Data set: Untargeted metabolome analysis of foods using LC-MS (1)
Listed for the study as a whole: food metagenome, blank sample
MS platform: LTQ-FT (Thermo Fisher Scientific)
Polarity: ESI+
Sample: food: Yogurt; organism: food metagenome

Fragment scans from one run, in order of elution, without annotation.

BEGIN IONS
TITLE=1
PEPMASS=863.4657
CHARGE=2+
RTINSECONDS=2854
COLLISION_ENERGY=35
463.1596 7
655.4286 17
707.3530 22
708.4575 6
1019.5543 33
1020.6907 11
1071.5459 28
1072.6580 12
1263.7369 31
1264.7635 14
1426.6414 12
1427.7809 8
1482.7394 100
1483.7289 65
END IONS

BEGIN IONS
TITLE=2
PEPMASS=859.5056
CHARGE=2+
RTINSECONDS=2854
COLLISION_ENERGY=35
731.2638 71
735.7355 21
744.7431 34
792.3950 27
801.2568 85
850.7996 100
898.6691 18
1094.7593 22
1151.7582 40
1152.7650 19
1260.7252 33
1261.8544 15
1264.8921 13
1277.7299 26
END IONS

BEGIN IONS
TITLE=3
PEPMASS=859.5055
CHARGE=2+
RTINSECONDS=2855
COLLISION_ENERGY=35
672.5084 17
731.0228 83
735.7333 26
744.4819 48
792.2791 37
801.0068 82
850.6528 100
898.6323 24
1094.8342 32
1151.7820 66
1260.7837 40
1277.8317 30
1460.9464 26
1470.8314 30
END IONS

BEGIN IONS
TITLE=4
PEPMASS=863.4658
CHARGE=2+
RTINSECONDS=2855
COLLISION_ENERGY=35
463.1663 6
655.3776 19
707.3909 22
708.4517 5
1019.6086 33
1020.6696 9
1071.5352 31
1072.5574 13
1263.7042 30
1264.7592 14
1426.7445 11
1427.8575 5
1482.6908 100
1483.6774 62
END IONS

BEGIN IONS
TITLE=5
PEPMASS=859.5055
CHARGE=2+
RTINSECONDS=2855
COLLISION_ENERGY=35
437.0717 14
731.2358 63
736.1468 23
744.6851 34
792.5985 26
801.2139 75
802.1080 15
850.8478 100
1094.7760 14
1151.7742 32
1152.7695 23
1260.8022 23
1261.7957 13
1277.7385 16
END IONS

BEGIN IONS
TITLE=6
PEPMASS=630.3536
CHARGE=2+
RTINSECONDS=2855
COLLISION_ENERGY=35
229.1132 14
523.3376 2
564.9305 12
621.6105 3
689.4473 2
708.4569 3
821.4441 8
916.5604 3
1031.5206 100
1032.5886 5
1045.6003 3
END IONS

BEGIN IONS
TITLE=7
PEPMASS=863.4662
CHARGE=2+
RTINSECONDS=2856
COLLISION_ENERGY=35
463.1138 7
655.4293 18
707.3464 25
708.4691 6
1019.5344 34
1020.6154 11
1071.5542 26
1072.5797 10
1263.6815 31
1264.7781 12
1426.6455 12
1427.7972 7
1482.7196 100
1483.7498 59
END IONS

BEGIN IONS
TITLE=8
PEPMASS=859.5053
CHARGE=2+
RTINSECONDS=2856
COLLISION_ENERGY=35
731.0079 44
731.7059 41
736.0975 23
744.7239 41
792.3309 21
793.1074 14
801.2784 76
850.8452 100
1094.7781 18
1151.7753 37
1152.7706 26
1260.7599 26
1261.7629 15
1277.7960 14
END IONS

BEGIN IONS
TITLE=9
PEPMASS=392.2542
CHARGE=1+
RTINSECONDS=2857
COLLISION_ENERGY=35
233.0984 13
261.0101 100
374.2992 3
END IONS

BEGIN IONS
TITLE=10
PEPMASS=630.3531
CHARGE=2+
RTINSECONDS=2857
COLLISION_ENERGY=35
229.1295 16
439.3153 3
565.1237 14
571.4152 3
612.9194 2
621.5204 6
708.4127 3
821.4498 10
822.4614 3
918.5864 3
1031.5708 100
1032.5338 39
1033.4490 2
1045.6404 4
END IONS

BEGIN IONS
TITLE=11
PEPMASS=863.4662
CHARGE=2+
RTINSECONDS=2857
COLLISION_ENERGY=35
655.3321 12
707.3697 20
708.4380 13
1019.6349 13
1020.6418 17
1071.4968 11
1072.5602 17
1263.7579 9
1264.7070 32
1265.7766 12
1427.7446 9
1483.0156 23
1483.8529 100
1484.7604 50
END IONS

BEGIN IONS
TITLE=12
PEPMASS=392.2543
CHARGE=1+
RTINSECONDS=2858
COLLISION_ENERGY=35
233.1940 12
261.0440 100
374.0835 4
END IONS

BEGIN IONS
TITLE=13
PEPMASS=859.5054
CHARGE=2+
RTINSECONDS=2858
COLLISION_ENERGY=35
672.8017 13
731.2305 63
735.8369 17
744.7380 34
792.3846 16
801.2255 64
850.8589 100
851.6931 14
1094.7896 16
1151.8047 32
1152.8334 18
1260.8326 26
1261.7866 16
1277.8405 14
END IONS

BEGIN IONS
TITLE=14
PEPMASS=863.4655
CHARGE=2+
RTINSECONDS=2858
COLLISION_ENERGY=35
655.4251 16
656.4103 7
707.3524 12
708.4771 17
1019.6016 17
1020.5815 23
1072.6045 27
1073.5537 8
1264.6733 30
1265.6359 13
1427.7555 11
1482.8717 21
1483.7609 100
1484.8859 46
END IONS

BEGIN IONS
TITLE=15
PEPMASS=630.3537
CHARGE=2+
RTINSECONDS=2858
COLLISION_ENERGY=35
229.2089 19
439.2399 2
523.3494 3
565.0412 17
621.5828 6
689.5124 3
708.4061 3
821.4706 11
822.4957 3
916.6135 3
917.6269 2
1031.5601 100
1032.5291 41
1045.6477 2
END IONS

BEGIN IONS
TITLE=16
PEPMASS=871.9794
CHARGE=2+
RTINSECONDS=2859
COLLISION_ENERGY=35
743.5203 26
831.8715 14
843.5652 17
844.4714 15
862.8024 100
863.7104 19
864.4449 9
910.6263 14
911.5314 11
931.5986 18
938.9021 17
944.2878 10
971.1708 10
1076.6133 11
END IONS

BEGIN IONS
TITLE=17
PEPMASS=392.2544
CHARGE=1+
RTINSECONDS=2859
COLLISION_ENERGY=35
233.0995 12
261.0347 100
374.1898 2
END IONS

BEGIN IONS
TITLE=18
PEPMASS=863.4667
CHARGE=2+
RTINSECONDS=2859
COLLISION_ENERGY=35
655.4600 13
656.4172 9
707.2722 13
708.4009 13
1019.6075 13
1020.5922 21
1071.5337 12
1072.5378 18
1264.5995 27
1427.6700 13
1428.8600 7
1482.8384 20
1483.7985 100
1484.7734 53
END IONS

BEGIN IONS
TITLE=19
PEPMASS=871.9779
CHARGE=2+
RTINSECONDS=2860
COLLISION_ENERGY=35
734.0517 10
742.6950 76
743.6960 14
747.8878 10
804.5690 11
813.0656 16
822.0743 14
843.2462 12
853.6170 76
854.5020 62
862.4899 100
863.1534 39
864.0255 11
938.1346 7
END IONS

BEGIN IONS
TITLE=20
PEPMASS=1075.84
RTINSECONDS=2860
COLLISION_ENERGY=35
718.9261 59
776.7354 45
792.4983 42
825.6437 82
857.4336 69
897.7493 66
961.7085 49
966.9895 48
983.8324 60
996.9653 90
998.1208 57
1014.9686 79
1036.8003 66
1060.6394 100
END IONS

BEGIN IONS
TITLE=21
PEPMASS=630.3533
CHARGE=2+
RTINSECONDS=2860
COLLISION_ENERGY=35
229.1317 18
523.5014 3
552.4640 2
564.8673 13
565.4803 6
571.3763 3
607.7521 3
621.3261 4
708.2687 3
821.4980 12
916.5726 3
1014.4383 3
1031.5913 100
1032.5665 49
END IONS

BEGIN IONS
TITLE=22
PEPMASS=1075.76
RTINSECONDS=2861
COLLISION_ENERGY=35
548.3362 25
693.4076 8
711.4803 13
712.1996 15
786.5350 11
843.4637 26
975.5450 13
1011.0469 11
1039.5708 11
1047.8542 22
1050.8386 42
1053.0623 100
1058.3906 15
1070.8809 9
END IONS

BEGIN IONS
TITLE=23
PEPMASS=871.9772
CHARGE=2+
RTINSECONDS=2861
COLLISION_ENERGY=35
742.6431 34
743.2624 42
757.1970 29
837.1422 21
842.0430 59
853.6495 46
854.3984 77
863.0397 100
900.6905 14
927.5725 23
997.3364 17
1006.9001 30
1066.0626 20
1090.8578 26
END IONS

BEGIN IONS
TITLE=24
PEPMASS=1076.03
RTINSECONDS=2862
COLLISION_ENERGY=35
382.0251 69
580.6919 100
695.8060 12
771.6369 33
795.7384 12
801.2826 18
882.4980 18
1011.5493 25
1029.7218 47
1057.7865 80
END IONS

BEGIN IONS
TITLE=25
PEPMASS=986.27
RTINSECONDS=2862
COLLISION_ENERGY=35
680.6122 49
736.7468 35
756.7675 37
828.8884 32
854.5459 37
882.5154 47
911.0796 56
912.1621 34
922.7225 37
935.9902 93
937.2159 57
938.2255 69
941.4052 100
969.7694 40
END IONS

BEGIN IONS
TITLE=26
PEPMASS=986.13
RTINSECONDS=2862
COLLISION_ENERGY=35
371.3815 28
486.3732 23
564.8351 27
664.4640 40
881.2469 34
882.3511 57
883.8577 23
884.5365 17
910.0673 28
928.6813 17
941.7339 52
942.6685 74
968.5002 17
969.5449 100
END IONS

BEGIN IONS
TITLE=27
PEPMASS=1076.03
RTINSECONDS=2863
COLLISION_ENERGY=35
608.9348 15
624.5743 10
632.7566 13
683.2858 34
725.5739 39
749.9907 38
779.7050 30
875.5790 11
897.1366 10
958.7546 19
991.3756 12
1011.7249 14
1014.9032 15
1035.9324 100
END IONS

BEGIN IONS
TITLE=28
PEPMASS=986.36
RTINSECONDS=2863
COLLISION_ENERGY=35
543.9999 35
635.8259 51
664.1277 36
664.8725 38
774.4882 36
815.4856 36
816.5513 35
822.6604 42
874.3550 30
882.6595 77
920.4423 51
944.9109 58
965.8293 100
971.3892 88
END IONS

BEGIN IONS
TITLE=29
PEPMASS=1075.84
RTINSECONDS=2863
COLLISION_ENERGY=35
474.7770 20
538.3354 15
853.5474 13
891.2017 51
905.9846 18
907.1328 29
946.6833 14
1011.6444 29
1014.2185 32
1032.8540 60
1041.1093 34
1042.8093 100
1058.5791 19
1064.4399 20
END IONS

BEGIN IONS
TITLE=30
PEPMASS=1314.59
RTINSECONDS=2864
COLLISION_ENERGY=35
620.6753 43
641.6068 35
888.5538 30
1065.2307 30
1100.0859 68
1143.4054 70
1151.2573 80
1155.5995 41
1181.2435 36
1182.8607 34
1192.1925 48
1227.7339 87
1234.9253 100
1297.7799 53
END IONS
